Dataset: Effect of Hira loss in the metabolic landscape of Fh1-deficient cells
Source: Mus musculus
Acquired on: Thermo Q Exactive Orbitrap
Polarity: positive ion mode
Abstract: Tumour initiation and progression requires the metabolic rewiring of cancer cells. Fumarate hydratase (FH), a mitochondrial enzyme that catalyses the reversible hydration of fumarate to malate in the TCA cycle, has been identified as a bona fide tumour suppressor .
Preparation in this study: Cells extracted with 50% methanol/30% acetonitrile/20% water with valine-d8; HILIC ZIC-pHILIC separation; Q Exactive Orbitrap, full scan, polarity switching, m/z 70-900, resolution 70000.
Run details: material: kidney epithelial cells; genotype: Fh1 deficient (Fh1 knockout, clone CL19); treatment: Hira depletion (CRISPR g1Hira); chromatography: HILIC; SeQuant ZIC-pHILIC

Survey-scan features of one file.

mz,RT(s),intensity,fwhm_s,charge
309.147,367,5.7e5,23,-
142.123,367,2.0e5,7,-
116.075,368,2.3e6,20,-
116.074,368,1.6e6,16,-
118.122,368,1.4e6,15,-
442.071,368,1.1e6,22,-
113.107,368,1.0e6,16,-
444.068,368,1.0e6,22,1
225.134,368,5.4e5,170,-
116.084,368,4.2e5,7,-
190.097,368,4.0e5,144,-
116.056,368,3.6e5,8,-
206.140,368,2.1e5,12,-
194.048,369,2.3e5,8,-
329.163,369,2.1e5,25,-
158.100,369,2.1e5,23,-
156.138,370,3.6e5,60,-
134.081,373,1.4e6,8,-
141.113,374,5.3e5,169,-
332.999,374,4.2e5,50,-
155.081,374,2.0e5,14,-
79.021,376,2.1e6,7,-
88.076,376,1.8e6,16,-
346.031,376,4.3e5,79,-
286.201,376,4.1e5,69,-
99.055,376,3.6e5,64,-
165.102,376,3.1e5,52,-
249.123,376,2.3e5,33,-
167.081,377,2.0e5,12,-
94.065,379,2.0e5,20,-
243.149,381,2.1e5,28,-
203.102,383,5.7e5,41,-
414.259,383,5.6e5,36,1
315.158,384,1.9e6,40,1
232.117,384,4.5e5,25,-
98.984,384,4.0e5,27,-
486.280,384,3.6e5,23,-
169.097,384,3.0e5,123,-
374.062,384,2.5e5,28,-
308.196,384,2.3e5,35,-
358.050,384,2.3e5,12,-
271.165,387,2.9e5,30,-
79.021,388,1.9e6,8,-
244.128,388,5.0e5,41,-
405.199,388,4.7e5,21,-
285.180,388,3.0e5,26,-
190.107,389,9.2e5,169,-
388.196,389,2.3e5,23,-
129.066,390,4.8e5,170,-
372.065,390,2.3e5,27,-
360.047,390,2.0e5,15,-
229.154,390,2.0e5,23,-
353.206,391,5.1e5,44,-
345.168,391,3.5e5,21,-
180.102,391,2.9e5,98,-
289.139,391,2.8e5,48,-
200.173,391,2.2e5,14,-
125.107,395,3.8e5,62,-
123.055,396,2.2e6,38,-
102.128,396,1.2e6,23,-
88.112,396,4.8e5,21,-
332.185,396,4.2e5,82,1
228.195,396,2.6e5,23,-
174.992,396,2.2e5,25,-
223.096,396,2.1e5,40,-
323.174,397,1.1e6,24,1
276.195,397,6.1e5,92,-
258.153,397,2.9e5,35,-
250.988,397,2.5e5,30,-
381.179,397,2.3e5,28,-
270.180,397,2.1e5,18,-
414.190,397,2.1e5,25,-
257.164,397,2.1e5,10,-
270.148,398,6.9e5,23,-
198.185,400,2.1e5,33,-
212.075,401,3.4e5,14,-
299.161,403,2.5e5,34,-
405.172,403,2.1e5,7,-
656.251,404,5.3e5,23,1
204.123,404,2.2e5,9,-
212.062,404,2.1e5,15,-
189.123,405,3.8e5,26,-
110.060,405,2.1e5,7,-
339.158,407,4.1e5,13,-
246.133,407,3.1e5,52,-
336.147,407,2.5e5,56,-
212.128,407,2.5e5,20,-
148.042,407,2.1e5,22,-
208.097,407,2.0e5,7,-
288.143,409,4.9e5,167,-
506.205,409,3.5e5,20,-
344.227,409,3.1e5,5,-
385.196,409,2.2e5,6,-
393.168,410,2.3e6,20,1
128.070,410,1.7e6,24,1
162.105,410,6.8e5,9,-
212.114,410,4.8e5,10,-
182.072,410,4.0e5,5,-
218.102,410,3.4e5,57,-
212.068,410,2.9e5,16,-
249.123,410,2.5e5,8,-
121.065,410,2.5e5,8,-
240.123,410,2.3e5,13,-
212.175,410,2.2e5,28,-
503.122,410,2.2e5,8,-
155.107,410,2.1e5,9,-
212.133,410,2.0e5,7,-
275.103,411,4.0e5,29,-
212.013,411,2.4e5,28,-
388.253,411,2.4e5,13,-
564.290,411,2.4e5,10,-
147.044,412,1.3e6,9,-
212.081,412,1.3e6,41,-
339.620,412,4.1e5,20,2
400.143,412,2.4e5,15,-
366.210,412,2.2e5,10,-
248.124,412,2.1e5,10,-
250.050,414,2.0e6,23,-
213.094,414,1.9e6,59,-
258.153,414,3.3e5,13,-
280.121,414,3.3e5,42,-
257.164,414,2.1e5,8,-
252.048,414,2.1e5,8,-
203.052,415,4.5e5,15,-
396.168,415,3.8e5,49,-
204.087,415,2.7e5,7,-
248.169,415,2.4e5,17,-
156.102,415,2.2e5,8,-
264.159,415,2.1e5,14,-
162.119,416,1.0e6,18,-
365.206,416,9.4e5,65,-
198.097,416,3.2e5,16,-
406.221,416,2.6e5,9,-
256.165,416,2.5e5,20,-
421.232,416,2.4e5,7,-
210.113,416,2.1e5,6,-
180.086,417,1.0e6,18,-
162.105,417,7.0e5,7,-
302.070,417,4.5e5,14,-
98.984,417,4.3e5,22,-
422.183,417,4.0e5,18,-
292.035,417,3.3e5,35,-
161.092,417,2.7e5,13,-
183.101,417,2.6e5,28,-
386.146,417,2.4e5,12,-
240.142,417,2.3e5,10,-
162.105,418,1.1e6,15,-
182.072,418,7.2e5,13,-
149.023,418,7.0e5,62,-
212.117,418,5.0e5,52,-
127.039,418,2.3e5,9,-
137.060,418,2.0e5,7,-
206.081,419,3.5e5,20,-
145.049,420,3.2e5,20,-
182.089,422,8.7e5,21,-
183.078,422,7.0e5,25,-
212.078,422,6.8e5,13,-
118.065,422,6.6e5,23,-
158.081,422,6.6e5,57,-
121.065,422,4.7e5,20,-
190.117,422,4.1e5,182,-
164.070,422,2.7e5,13,-
224.185,422,2.7e5,34,-
177.054,422,2.6e5,13,-
437.132,422,2.5e5,10,-
209.069,422,2.4e5,19,-
122.096,422,2.4e5,15,-
208.097,422,2.0e5,14,-
223.107,423,1.3e6,27,1
204.063,423,2.2e5,16,-
91.054,424,2.9e5,9,-
162.101,424,2.6e5,15,-
190.050,424,2.5e5,7,-
300.201,424,2.4e5,9,-
162.126,424,2.0e5,12,-
832.239,424,1.9e5,12,-
88.076,425,2.1e6,12,-
212.103,425,1.9e6,25,-
166.058,425,1.8e6,20,-
81.045,425,1.1e6,79,-
82.053,425,1.0e6,80,-
158.154,425,8.6e5,23,-
111.117,425,7.9e5,20,-
162.122,425,7.2e5,9,-
163.109,425,7.0e5,18,-
193.095,425,6.7e5,24,-
74.060,425,5.1e5,10,-
88.112,425,4.7e5,5,-
126.136,425,4.4e5,6,-
217.107,425,3.6e5,73,-
102.091,425,3.6e5,28,-
150.058,425,3.5e5,10,-
212.072,425,3.4e5,23,-
87.044,425,3.3e5,8,-
213.112,425,2.6e5,50,-
175.108,425,2.5e5,27,-
154.086,425,2.3e5,21,-
207.639,425,2.0e5,10,-
226.045,426,4.0e5,20,-
212.111,429,6.6e5,44,-
